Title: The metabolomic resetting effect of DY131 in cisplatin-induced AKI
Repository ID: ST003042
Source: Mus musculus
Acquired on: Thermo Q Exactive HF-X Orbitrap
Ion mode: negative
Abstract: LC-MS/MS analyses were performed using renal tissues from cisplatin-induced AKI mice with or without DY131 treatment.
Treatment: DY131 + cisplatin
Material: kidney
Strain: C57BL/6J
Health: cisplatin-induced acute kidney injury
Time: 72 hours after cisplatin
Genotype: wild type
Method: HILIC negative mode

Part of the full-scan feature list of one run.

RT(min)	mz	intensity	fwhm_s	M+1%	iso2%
0.36	666.060	5.9e5	4	-	-
0.38	190.897	1.5e6	4	-	-
0.41	228.871	5.8e6	4	-	-
0.41	226.874	5.7e6	4	-	-
0.41	230.868	1.9e6	4	-	-
0.41	215.001	1.2e6	3	-	-
0.41	194.910	8.1e5	3	-	-
0.41	360.066	4.3e5	4	-	-
0.43	465.303	1.2e8	4	30	-
0.43	187.006	5.3e7	4	8	4
0.43	172.990	2.4e7	4	6	5
0.43	265.148	7.3e6	4	-	-
0.43	293.178	5.4e6	4	15	-
0.43	463.289	2.6e6	3	-	-
0.43	477.304	2.0e6	3	-	-
0.43	107.049	1.4e6	4	-	-
0.43	468.301	1.3e6	3	-	-
0.43	93.033	1.1e6	4	-	-
0.43	309.173	1.1e6	5	-	-
0.43	337.204	4.8e5	4	-	-
0.46	339.199	2.9e7	4	20	-
0.46	233.012	1.8e6	4	-	-
0.46	481.298	8.8e5	3	-	-
0.46	126.904	8.7e5	3	-	-
0.47	212.001	9.9e7	4	8	4
0.47	311.169	3.9e7	4	19	-
0.47	325.183	3.7e7	4	19	4
0.47	297.152	1.3e7	4	15	-
0.47	303.052	7.7e5	4	-	-
0.47	79.956	5.4e5	7	-	-
0.47	249.007	4.1e5	5	-	-
0.49	119.975	1.2e7	3	-	-
0.49	217.016	2.8e6	3	-	-
0.49	112.985	9.8e5	6	-	-
0.49	121.971	5.3e5	8	-	-
0.50	251.095	5.4e6	3	-	-
0.50	165.040	1.2e6	3	-	-
0.50	239.059	9.5e5	5	-	-
0.50	223.028	7.8e5	5	-	-
0.52	116.906	8.5e7	3	-	-
